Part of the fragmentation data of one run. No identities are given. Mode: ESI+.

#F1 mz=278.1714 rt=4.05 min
<278.1717, 40>, <233.1092, 71>, <218.0837, 70>, <217.0766, 11>, <206.0777, 13>, <205.0732, 64>, <204.0660, 36>, <203.0571, 32>, <193.0700, 12>, <192.0629, 22>, <191.0561, 100>, <179.0548, 36>, <178.0471, 22>, <155.0515, 44>, <141.0344, 15>, <129.0308, 27>, <118.0311, 11>, <117.0286, 72>, <115.0135, 14>, <105.0256, 63>, <98.9300, 16>, <91.0069, 47>

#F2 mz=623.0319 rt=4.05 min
<623.0312, 100>, <558.0143, 27>, <541.0046, 8>, <540.0024, 74>, <477.9831, 27>, <475.9875, 16>, <457.9744, 4>, <455.9796, 13>, <415.9638, 10>, <413.9660, 10>, <393.9602, 15>, <351.9464, 6>, <331.9398, 8>, <289.9265, 4>, <287.9289, 3>

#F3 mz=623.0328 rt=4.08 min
<623.0320, 100>, <558.0145, 27>, <541.0049, 9>, <540.0028, 79>, <477.9833, 33>, <475.9866, 16>, <457.9782, 5>, <455.9796, 15>, <415.9623, 10>, <413.9666, 11>, <395.9554, 4>, <393.9595, 15>, <353.9418, 4>, <351.9465, 7>, <331.9386, 9>, <289.9250, 5>

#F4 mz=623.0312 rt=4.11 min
<623.0319, 100>, <558.0131, 33>, <541.0073, 11>, <540.0025, 82>, <478.9823, 4>, <477.9835, 34>, <475.9888, 19>, <457.9763, 5>, <455.9796, 16>, <415.9630, 14>, <413.9689, 12>, <393.9587, 17>, <353.9438, 5>, <351.9458, 8>, <331.9389, 9>, <291.9197, 4>, <289.9260, 5>

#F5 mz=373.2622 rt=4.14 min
<356.2535, 27>, <355.2509, 100>, <273.1650, 10>, <261.1647, 6>, <255.1861, 7>, <254.1814, 20>, <247.1482, 6>, <245.1317, 13>, <239.1559, 10>, <227.1548, 11>, <227.1189, 8>, <213.1382, 15>, <199.1206, 13>, <185.1031, 10>, <159.0835, 15>, <157.0675, 7>, <147.0814, 8>, <145.0658, 17>, <133.0629, 8>, <131.0470, 6>, <119.0447, 8>, <107.0420, 6>

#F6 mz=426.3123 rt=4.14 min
<411.2112, 2>, <374.2661, 3>, <373.2624, 10>, <371.2462, 3>, <357.2571, 4>, <356.2541, 26>, <355.2504, 100>, <337.2381, 5>, <273.1654, 2>, <261.1647, 3>, <259.1482, 3>, <254.1815, 3>, <247.1465, 4>, <245.1315, 7>, <227.1551, 3>, <213.1383, 7>, <199.1205, 4>, <185.1027, 2>, <161.0996, 3>, <159.0826, 4>, <147.0808, 4>, <145.0649, 4>

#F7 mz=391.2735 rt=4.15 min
<356.2547, 24>, <355.2500, 100>, <337.2395, 6>, <261.1649, 7>, <247.1477, 8>, <245.1313, 7>, <241.1736, 6>, <227.1562, 7>, <215.1528, 6>, <213.1376, 27>, <207.1109, 7>, <199.1208, 10>, <193.0929, 7>, <185.1029, 7>, <161.1001, 13>, <159.0841, 17>, <147.0809, 13>, <145.0651, 11>, <133.0628, 10>, <119.0444, 9>, <107.0417, 8>, <105.0256, 9>

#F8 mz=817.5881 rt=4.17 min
<391.2750, 2>, <375.2689, 2>, <374.2660, 15>, <373.2625, 55>, <357.2570, 3>, <356.2539, 26>, <355.2505, 100>, <337.2387, 4>, <319.2267, 1>, <245.1314, 2>, <213.1379, 1>

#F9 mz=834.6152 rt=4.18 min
<818.5958, 1>, <817.5877, 2>, <465.2455, 1>, <449.2788, 3>, <432.2730, 5>, <431.2688, 43>, <428.3192, 1>, <427.3167, 9>, <426.3136, 32>, <392.2771, 2>, <391.2748, 9>, <375.2683, 4>, <374.2659, 26>, <373.2625, 100>, <357.2571, 3>, <356.2540, 25>, <355.2504, 97>, <337.2386, 4>

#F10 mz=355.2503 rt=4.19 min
<355.2511, 100>, <261.1645, 20>, <254.1807, 22>, <247.1477, 20>, <245.1316, 14>, <239.1560, 17>, <227.1544, 17>, <213.1380, 38>, <211.1221, 24>, <199.1193, 25>, <185.1027, 26>, <173.1007, 17>, <161.0996, 16>, <159.0833, 38>, <157.0680, 19>, <147.0806, 37>, <145.0652, 41>, <133.0628, 37>, <131.0472, 20>, <119.0446, 41>, <107.0423, 28>, <105.0262, 19>

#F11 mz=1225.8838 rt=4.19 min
<819.5933, 2>, <818.5927, 7>, <817.5889, 17>, <801.5778, 2>, <800.5835, 2>, <799.5773, 5>, <782.5669, 2>, <781.5613, 2>, <392.2794, 2>, <391.2742, 7>, <375.2695, 5>, <374.2650, 26>, <373.2621, 100>, <357.2560, 2>, <356.2541, 12>, <355.2504, 56>, <337.2389, 2>

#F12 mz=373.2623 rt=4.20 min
<356.2535, 23>, <355.2503, 100>, <273.1659, 11>, <255.1876, 10>, <254.1814, 25>, <247.1478, 8>, <245.1310, 11>, <239.1560, 21>, <227.1548, 12>, <213.1381, 20>, <199.1203, 19>, <185.1024, 10>, <173.1007, 8>, <171.0852, 9>, <159.0829, 20>, <157.0673, 9>, <147.0809, 11>, <145.0654, 22>, <133.0628, 10>, <131.0466, 7>, <119.0446, 10>, <107.0420, 7>

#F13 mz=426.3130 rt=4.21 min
<374.2654, 3>, <373.2613, 10>, <357.2576, 4>, <356.2543, 27>, <355.2507, 100>, <337.2386, 5>, <319.2243, 3>, <261.1641, 4>, <259.1507, 3>, <255.1872, 4>, <254.1810, 4>, <247.1464, 4>, <245.1309, 7>, <227.1549, 3>, <213.1381, 7>, <199.1203, 6>, <161.0989, 3>, <159.0833, 5>, <147.0817, 4>, <145.0650, 4>, <133.0632, 3>, <119.0448, 3>

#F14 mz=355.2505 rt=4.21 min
<355.2507, 100>, <259.1494, 16>, <254.1811, 16>, <247.1490, 21>, <227.1553, 17>, <213.1380, 30>, <211.1211, 21>, <199.1212, 28>, <185.1028, 25>, <183.0875, 14>, <173.1009, 21>, <171.0855, 15>, <159.0840, 32>, <157.0668, 23>, <147.0809, 34>, <145.0648, 39>, <133.0627, 33>, <121.0607, 15>, <119.0444, 35>, <107.0425, 23>, <105.0255, 24>, <95.0389, 18>

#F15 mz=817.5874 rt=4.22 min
<391.2748, 2>, <375.2692, 2>, <374.2657, 16>, <373.2623, 62>, <357.2571, 4>, <356.2533, 28>, <355.2504, 100>, <337.2391, 4>, <319.2269, 1>, <245.1295, 2>

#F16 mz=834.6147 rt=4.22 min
<818.5893, 2>, <817.5901, 2>, <799.5801, 1>, <449.2810, 3>, <432.2729, 4>, <431.2688, 40>, <429.2556, 2>, <428.3203, 1>, <427.3154, 9>, <426.3137, 36>, <392.2774, 3>, <391.2747, 9>, <375.2693, 3>, <374.2653, 27>, <373.2623, 100>, <371.2456, 2>, <357.2576, 4>, <356.2538, 24>, <355.2504, 87>, <337.2385, 3>

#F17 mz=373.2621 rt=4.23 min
<356.2537, 26>, <355.2503, 100>, <273.1649, 11>, <255.1882, 10>, <254.1815, 24>, <247.1471, 7>, <245.1318, 11>, <239.1558, 20>, <227.1552, 14>, <213.1372, 19>, <199.1206, 17>, <185.1035, 11>, <173.1010, 9>, <171.0847, 8>, <159.0833, 17>, <157.0670, 8>, <147.0809, 8>, <145.0652, 17>, <133.0630, 7>, <131.0467, 8>, <119.0443, 8>, <107.0425, 7>

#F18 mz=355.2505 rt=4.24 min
<355.2517, 100>, <261.1641, 17>, <254.1819, 20>, <247.1479, 29>, <227.1540, 18>, <213.1377, 30>, <211.1221, 21>, <199.1191, 30>, <187.1180, 19>, <185.1025, 26>, <183.0871, 16>, <171.0853, 18>, <161.0994, 18>, <159.0824, 32>, <157.0667, 17>, <147.0808, 31>, <145.0642, 45>, <133.0632, 28>, <131.0466, 18>, <119.0443, 41>, <107.0431, 28>, <105.0269, 18>

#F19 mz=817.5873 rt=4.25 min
<391.2745, 2>, <375.2701, 2>, <374.2652, 14>, <373.2626, 52>, <357.2575, 3>, <356.2548, 26>, <355.2507, 100>, <337.2386, 4>, <319.2233, 2>, <247.1438, 1>, <245.1310, 2>, <241.1714, 1>, <213.1388, 1>

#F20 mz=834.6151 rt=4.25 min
<817.5815, 1>, <494.2784, 2>, <472.2938, 3>, <449.2815, 2>, <432.2770, 5>, <431.2687, 40>, <427.3165, 7>, <426.3133, 31>, <415.2931, 1>, <414.2874, 5>, <392.2757, 3>, <391.2735, 8>, <375.2683, 4>, <374.2659, 24>, <373.2617, 100>, <357.2559, 4>, <356.2537, 21>, <355.2510, 86>, <337.2422, 3>

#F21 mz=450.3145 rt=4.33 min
<415.2948, 27>, <414.2921, 100>, <340.2585, 18>, <339.2546, 72>, <322.2458, 13>, <321.2416, 42>, <229.1337, 18>, <227.1552, 12>, <225.1383, 11>, <215.1535, 29>, <211.1217, 18>, <201.1358, 17>, <187.1181, 11>, <175.1166, 15>, <161.0990, 18>, <159.0832, 14>, <158.0474, 21>, <149.0967, 14>, <147.0812, 17>, <135.0786, 20>, <133.0630, 13>, <107.0418, 11>

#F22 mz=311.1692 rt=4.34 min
<238.0931, 3>, <237.0890, 14>, <210.0966, 6>, <209.0908, 100>, <195.0740, 4>, <191.0779, 21>, <188.9394, 3>, <181.0892, 8>, <181.0227, 9>, <163.0805, 4>, <163.0038, 5>, <153.0195, 27>, <149.0242, 10>, <147.0417, 3>, <145.0670, 3>, <125.0213, 7>, <123.0056, 3>, <111.0007, 5>, <110.0294, 5>, <108.9835, 3>, <107.0410, 4>, <79.0036, 3>

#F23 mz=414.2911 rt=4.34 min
<414.2885, 100>, <339.2518, 20>, <321.2426, 12>, <229.1741, 8>, <229.1326, 10>, <227.1526, 9>, <215.1516, 14>, <211.1177, 15>, <201.1375, 12>, <187.1175, 9>, <185.1028, 8>, <161.0999, 19>, <158.0447, 8>, <149.0955, 16>, <147.0812, 9>, <145.0637, 9>, <135.0789, 9>, <133.0633, 14>, <121.0596, 14>, <119.0454, 9>, <107.0418, 10>, <81.0206, 8>

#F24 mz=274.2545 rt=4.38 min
<274.2567, 100>, <272.2373, 4>, <257.2381, 6>, <256.2397, 28>, <231.0804, 5>, <230.2243, 7>, <150.9356, 4>, <116.9430, 5>, <106.0447, 18>, <102.0461, 8>, <95.0426, 4>, <88.0299, 11>

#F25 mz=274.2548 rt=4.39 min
<274.2564, 100>, <257.2470, 5>, <256.2411, 20>, <152.9713, 5>, <132.9923, 4>, <132.9199, 6>, <117.0271, 5>, <106.0411, 13>, <98.9306, 10>, <88.0292, 5>, <70.0116, 4>

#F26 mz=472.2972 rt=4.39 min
<472.2968, 100>, <455.2929, 4>, <454.2876, 13>, <373.1786, 4>, <366.8459, 4>, <355.1318, 4>, <307.0896, 6>, <228.1434, 4>, <136.0384, 4>, <120.0397, 8>, <110.0271, 6>, <97.9760, 5>, <70.0060, 4>

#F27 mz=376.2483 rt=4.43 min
<376.2484, 100>, <359.2405, 1>, <358.2363, 4>, <343.2135, 1>, <304.1738, 1>, <303.1720, 6>, <302.1699, 30>, <294.1731, 3>, <293.1701, 14>, <292.1841, 30>, <276.1590, 2>, <275.1561, 8>, <274.1724, 1>, <260.1340, 1>, <219.0877, 2>, <218.1043, 6>, <210.1023, 2>, <209.1016, 17>, <208.1167, 5>, <191.0908, 1>, <126.0157, 3>, <125.0313, 2>

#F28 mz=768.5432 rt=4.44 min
<399.2339, 7>, <398.2317, 100>, <395.2599, 3>, <394.2608, 8>, <393.2774, 3>, <378.2523, 3>, <377.2513, 17>, <376.2483, 74>

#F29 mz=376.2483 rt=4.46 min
<376.2483, 100>, <358.2367, 3>, <357.2555, 2>, <343.2180, 1>, <303.1747, 6>, <302.1710, 30>, <294.1712, 3>, <293.1683, 14>, <292.9683, 2>, <292.1832, 32>, <276.1589, 1>, <275.1563, 11>, <219.0868, 2>, <218.1028, 7>, <210.0859, 2>, <209.1024, 15>, <208.1185, 5>, <149.0977, 1>, <149.0251, 2>, <126.0159, 3>, <125.0321, 3>, <107.0404, 2>

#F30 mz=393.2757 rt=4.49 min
<378.2553, 3>, <377.2523, 20>, <376.2481, 100>, <358.2364, 2>, <355.2516, 2>, <337.2411, 1>, <309.2415, 3>, <303.1718, 2>, <302.1693, 10>, <294.1705, 2>, <293.1696, 6>, <292.1837, 8>, <275.1544, 2>, <218.1033, 2>, <209.1019, 4>

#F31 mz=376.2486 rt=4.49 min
<376.2492, 100>, <358.2333, 4>, <343.2069, 1>, <303.1725, 7>, <302.1689, 26>, <294.1860, 1>, <293.1725, 15>, <292.9715, 1>, <292.1839, 31>, <276.1590, 1>, <275.1562, 7>, <274.9695, 1>, <219.0873, 2>, <218.1051, 4>, <210.0873, 2>, <209.1019, 18>, <208.1173, 5>, <191.0884, 1>, <141.0539, 1>, <126.0156, 2>, <125.0288, 2>, <105.0246, 1>

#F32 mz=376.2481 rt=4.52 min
<376.2485, 100>, <358.2419, 4>, <343.2041, 4>, <302.1688, 28>, <294.1761, 4>, <293.1711, 14>, <292.9698, 6>, <292.1843, 22>, <275.1587, 6>, <252.9483, 6>, <218.1048, 10>, <209.1020, 23>, <208.1164, 9>, <149.0263, 5>, <129.0606, 4>, <123.0406, 4>, <115.0062, 4>

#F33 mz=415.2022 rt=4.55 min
<413.2603, 32>, <357.1818, 4>, <196.9760, 4>, <176.0350, 4>, <136.0495, 5>, <135.0413, 26>, <120.0488, 24>, <119.0444, 100>, <117.0288, 7>, <107.0418, 8>

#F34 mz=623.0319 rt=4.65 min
<623.0312, 100>, <558.0134, 25>, <541.0037, 8>, <540.0026, 71>, <477.9826, 29>, <475.9880, 13>, <457.9773, 4>, <455.9803, 14>, <415.9645, 9>, <413.9662, 8>, <393.9581, 13>, <353.9419, 5>, <351.9451, 5>, <331.9404, 7>, <289.9242, 5>

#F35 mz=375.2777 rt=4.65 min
<358.2728, 21>, <357.2677, 100>, <275.1796, 15>, <247.1477, 16>, <229.1694, 15>, <215.1532, 22>, <201.1364, 16>, <187.1186, 12>, <175.1165, 22>, <163.1154, 13>, <161.0993, 35>, <149.0978, 21>, <147.0817, 40>, <145.0649, 14>, <135.0780, 19>, <133.0623, 17>, <119.0445, 13>, <107.0429, 28>, <105.0250, 12>, <95.0393, 12>, <93.0241, 18>, <81.0204, 12>

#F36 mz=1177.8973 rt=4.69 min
<787.6059, 1>, <786.5991, 5>, <785.5968, 9>, <767.5831, 2>, <393.2879, 2>, <376.2822, 4>, <375.2773, 16>, <359.2724, 3>, <358.2694, 24>, <357.2663, 100>, <340.2600, 2>, <339.2543, 5>

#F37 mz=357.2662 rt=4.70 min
<357.2665, 100>, <247.1461, 45>, <221.1291, 32>, <215.1537, 67>, <201.1366, 40>, <189.1348, 30>, <175.1162, 45>, <161.0994, 73>, <159.0832, 40>, <149.0974, 52>, <147.0811, 72>, <145.0645, 32>, <135.0791, 67>, <133.0627, 66>, <121.0615, 47>, <119.0448, 62>, <109.0584, 52>, <107.0426, 47>, <105.0269, 38>, <95.0393, 63>, <93.0236, 28>, <81.0206, 28>

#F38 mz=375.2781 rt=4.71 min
<358.2682, 28>, <357.2666, 100>, <261.1649, 19>, <247.1477, 18>, <215.1547, 26>, <195.1100, 22>, <175.1173, 24>, <163.1148, 27>, <161.0987, 44>, <149.0978, 26>, <147.0820, 57>, <145.0655, 18>, <135.0790, 52>, <133.0636, 30>, <121.0619, 27>, <119.0451, 18>, <109.0597, 26>, <107.0423, 22>, <95.0392, 23>, <93.0225, 23>, <91.0073, 16>, <81.0201, 19>

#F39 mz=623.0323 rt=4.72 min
<623.0323, 100>, <558.0139, 29>, <541.0055, 8>, <540.0024, 76>, <478.9809, 4>, <477.9836, 32>, <475.9865, 14>, <455.9805, 16>, <415.9615, 11>, <413.9681, 9>, <393.9597, 12>, <391.9632, 4>, <353.9446, 4>, <351.9473, 7>, <331.9395, 8>, <289.9243, 6>

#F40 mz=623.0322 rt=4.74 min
<623.0320, 100>, <558.0135, 28>, <541.0068, 11>, <540.0025, 84>, <477.9837, 35>, <475.9864, 17>, <457.9753, 6>, <455.9800, 13>, <415.9628, 10>, <413.9671, 8>, <393.9598, 16>, <353.9407, 4>, <351.9480, 6>, <331.9388, 7>, <289.9235, 5>

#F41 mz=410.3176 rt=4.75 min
<359.2683, 13>, <358.2707, 23>, <357.2663, 100>, <321.2424, 7>, <276.1845, 6>, <275.1830, 13>, <249.1596, 9>, <247.1466, 21>, <235.1490, 7>, <221.1292, 16>, <215.1546, 15>, <195.1067, 9>, <181.0962, 13>, <175.1193, 10>, <163.1161, 15>, <161.0980, 9>, <159.0792, 7>, <153.0572, 6>, <149.0987, 9>, <145.0615, 6>, <119.0476, 8>, <95.0388, 6>

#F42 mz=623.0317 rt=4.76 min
<623.0320, 100>, <558.0139, 31>, <541.0048, 11>, <540.0039, 90>, <477.9828, 33>, <475.9863, 20>, <457.9758, 5>, <455.9795, 15>, <415.9629, 13>, <413.9667, 11>, <395.9562, 4>, <393.9598, 16>, <353.9417, 4>, <351.9445, 6>, <331.9386, 8>, <289.9260, 5>

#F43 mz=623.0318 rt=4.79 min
<623.0314, 100>, <558.0140, 26>, <541.0073, 8>, <540.0027, 83>, <477.9826, 32>, <475.9881, 15>, <457.9757, 6>, <455.9793, 13>, <415.9622, 12>, <413.9669, 9>, <395.9576, 4>, <393.9600, 18>, <353.9437, 4>, <351.9474, 7>, <333.9374, 4>, <331.9376, 6>, <329.9428, 4>, <289.9252, 5>, <287.9299, 3>

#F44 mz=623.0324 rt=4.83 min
<623.0322, 100>, <558.0148, 34>, <541.0062, 9>, <540.0032, 86>, <477.9835, 35>, <475.9891, 22>, <457.9788, 6>, <455.9814, 17>, <415.9630, 12>, <413.9683, 14>, <395.9609, 5>, <393.9608, 18>, <373.9540, 4>, <351.9459, 5>, <331.9412, 12>, <290.9111, 4>, <289.9258, 5>, <287.9308, 4>

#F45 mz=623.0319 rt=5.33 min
<623.0324, 100>, <558.0139, 26>, <541.0067, 11>, <540.0026, 80>, <477.9818, 31>, <475.9883, 16>, <455.9796, 14>, <415.9650, 9>, <413.9680, 9>, <393.9591, 12>, <353.9431, 5>, <351.9453, 6>, <331.9391, 8>, <289.9244, 7>

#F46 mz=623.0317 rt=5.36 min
<623.0325, 100>, <558.0151, 28>, <541.0032, 6>, <540.0026, 80>, <477.9847, 30>, <475.9856, 16>, <457.9782, 5>, <455.9796, 11>, <415.9635, 10>, <413.9690, 9>, <393.9607, 17>, <351.9458, 6>, <331.9385, 7>

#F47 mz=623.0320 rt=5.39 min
<623.0322, 100>, <558.0132, 39>, <541.0059, 14>, <540.0038, 86>, <477.9835, 38>, <475.9879, 21>, <457.9786, 5>, <455.9809, 14>, <415.9632, 13>, <413.9688, 14>, <395.9555, 5>, <393.9589, 18>, <353.9432, 4>, <351.9467, 5>, <331.9381, 8>, <329.9420, 4>, <291.9196, 5>, <289.9232, 7>

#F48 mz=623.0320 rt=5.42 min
<623.0321, 100>, <559.0162, 4>, <558.0110, 30>, <541.0065, 7>, <540.0032, 83>, <477.9825, 33>, <475.9859, 18>, <457.9733, 5>, <455.9790, 12>, <415.9630, 10>, <413.9677, 10>, <393.9605, 15>, <353.9445, 4>, <351.9472, 6>, <331.9388, 6>, <289.9230, 5>

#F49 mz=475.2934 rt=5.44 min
<473.3343, 12>, <419.2265, 18>, <364.1625, 19>, <363.1616, 91>, <325.1096, 5>, <308.0959, 18>, <307.0935, 89>, <269.0403, 4>, <252.0337, 10>, <251.0250, 100>, <228.9614, 7>, <197.0527, 5>, <186.9658, 6>, <104.9478, 6>

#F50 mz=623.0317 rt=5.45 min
<623.0320, 100>, <558.0134, 31>, <541.0042, 10>, <540.0031, 84>, <477.9821, 37>, <475.9874, 20>, <457.9757, 4>, <455.9803, 17>, <415.9623, 9>, <413.9667, 13>, <395.9554, 4>, <393.9611, 19>, <353.9435, 4>, <351.9483, 6>, <331.9401, 9>, <291.9182, 4>, <289.9211, 4>

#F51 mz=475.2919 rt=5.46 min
<473.3371, 20>, <419.2246, 12>, <364.1621, 14>, <363.1606, 74>, <308.0993, 9>, <307.0911, 100>, <269.0378, 4>, <252.0291, 16>, <251.0248, 87>, <228.9602, 3>, <186.9689, 6>, <179.0418, 3>, <148.9183, 3>, <80.8961, 3>

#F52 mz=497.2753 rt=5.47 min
<497.2745, 100>, <482.2301, 4>, <442.2120, 18>, <441.2068, 26>, <186.9627, 7>, <134.9632, 4>, <104.9485, 8>

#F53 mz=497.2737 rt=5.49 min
<497.2735, 100>, <495.2678, 3>, <443.2050, 3>, <442.2133, 5>, <441.2078, 19>, <385.1365, 8>, <186.9686, 6>, <176.0357, 3>, <137.0217, 3>

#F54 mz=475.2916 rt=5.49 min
<473.3387, 30>, <419.2277, 5>, <364.1615, 16>, <363.1583, 77>, <345.1537, 2>, <325.1101, 3>, <315.1743, 3>, <309.0955, 2>, <308.0951, 19>, <307.0923, 100>, <252.0294, 14>, <251.0255, 74>, <186.9653, 2>, <162.0207, 3>, <147.0775, 3>, <146.9679, 2>, <128.9130, 4>, <104.9482, 6>

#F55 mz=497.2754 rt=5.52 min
<497.2746, 100>, <495.2923, 2>, <442.2173, 7>, <441.2097, 26>, <320.0436, 2>, <262.9554, 3>, <186.9637, 3>

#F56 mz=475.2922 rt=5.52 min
<473.3376, 11>, <473.2933, 2>, <420.2210, 3>, <419.2245, 5>, <417.2929, 2>, <365.1708, 3>, <365.0234, 2>, <364.1642, 19>, <363.3197, 2>, <363.1604, 78>, <325.1125, 3>, <308.0973, 18>, <307.0923, 100>, <252.0302, 9>, <251.0250, 89>, <244.9284, 2>, <186.9672, 2>, <174.9866, 3>, <147.0841, 2>, <128.9232, 2>

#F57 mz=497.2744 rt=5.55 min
<497.2746, 100>, <459.2222, 1>, <443.2106, 2>, <442.2118, 8>, <441.2101, 28>, <439.2119, 1>, <421.2359, 1>, <385.1414, 2>, <365.1739, 1>, <309.1004, 1>, <308.0985, 1>, <186.9648, 1>, <176.0282, 1>, <119.0469, 1>, <104.9469, 3>

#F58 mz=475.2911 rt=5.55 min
<473.3366, 7>, <420.2303, 2>, <419.2282, 6>, <381.1752, 2>, <365.1683, 2>, <364.1626, 21>, <363.1605, 97>, <325.0989, 1>, <309.1848, 1>, <309.1012, 2>, <308.0948, 21>, <307.0928, 100>, <269.0417, 3>, <253.0329, 1>, <252.0296, 11>, <251.0247, 99>, <228.9614, 1>, <186.9665, 1>, <174.9836, 2>, <148.0861, 1>, <147.0809, 4>, <91.0082, 1>

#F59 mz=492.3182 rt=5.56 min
<489.3367, 2>, <475.2961, 4>, <441.2092, 7>, <420.2304, 7>, <419.2248, 24>, <385.1431, 2>, <382.1812, 2>, <365.1655, 2>, <364.1629, 33>, <363.1597, 100>, <363.1103, 4>, <346.1506, 2>, <325.0985, 2>, <308.0950, 20>, <307.0934, 75>, <252.0295, 5>, <251.0242, 27>, <186.9633, 3>, <144.9955, 2>, <128.9167, 3>, <104.9524, 2>

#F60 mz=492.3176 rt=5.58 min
<490.3215, 2>, <489.3239, 2>, <489.2870, 2>, <475.2863, 6>, <441.2094, 7>, <420.2333, 5>, <419.2255, 30>, <381.1679, 2>, <364.1641, 19>, <363.1599, 100>, <325.1041, 2>, <318.1590, 2>, <308.0984, 13>, <307.0932, 71>, <269.0344, 2>, <252.0273, 5>, <251.0269, 23>, <174.9844, 2>, <128.9161, 3>, <104.9497, 5>

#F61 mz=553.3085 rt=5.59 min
<551.6276, 7>, <550.6205, 14>, <475.2880, 7>, <420.2258, 6>, <419.2245, 24>, <365.1639, 4>, <364.1654, 25>, <363.1604, 100>, <325.1029, 9>, <308.1032, 9>, <307.0952, 44>, <304.9528, 5>, <252.0265, 4>, <251.0246, 23>, <228.9601, 5>, <222.9407, 10>, <104.9462, 7>

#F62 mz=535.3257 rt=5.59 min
<533.3849, 2>, <499.2812, 3>, <498.2720, 17>, <497.2754, 100>, <475.2921, 3>, <441.2091, 15>, <420.2295, 4>, <419.2271, 13>, <381.1750, 3>, <364.1629, 15>, <363.1578, 50>, <308.0973, 5>, <307.0913, 21>, <251.0243, 9>, <228.9575, 4>

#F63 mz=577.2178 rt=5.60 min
<575.4099, 10>, <521.2697, 7>, <520.2576, 25>, <519.2568, 100>, <497.2708, 8>, <363.1562, 6>, <337.0855, 7>, <307.0870, 6>, <246.9123, 5>, <225.0847, 5>, <187.9677, 5>, <186.9679, 10>, <159.0784, 6>, <104.9452, 5>

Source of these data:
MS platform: impact HD
Preparation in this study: Culture extracts by C18 SPE, resuspended in 80% methanol with amitriptyline standard; UltiMate 3000 UPLC, Kinetex C18 column (50x2.1 mm), Maxis Q-TOF, ESI positive, 5-100% acetonitrile gradient.
Sample: medium: DSMZ medium 514; extract: methanol; run type: medium control; setting: growth temperature 30 C
Project: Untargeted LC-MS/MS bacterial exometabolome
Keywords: Natural products
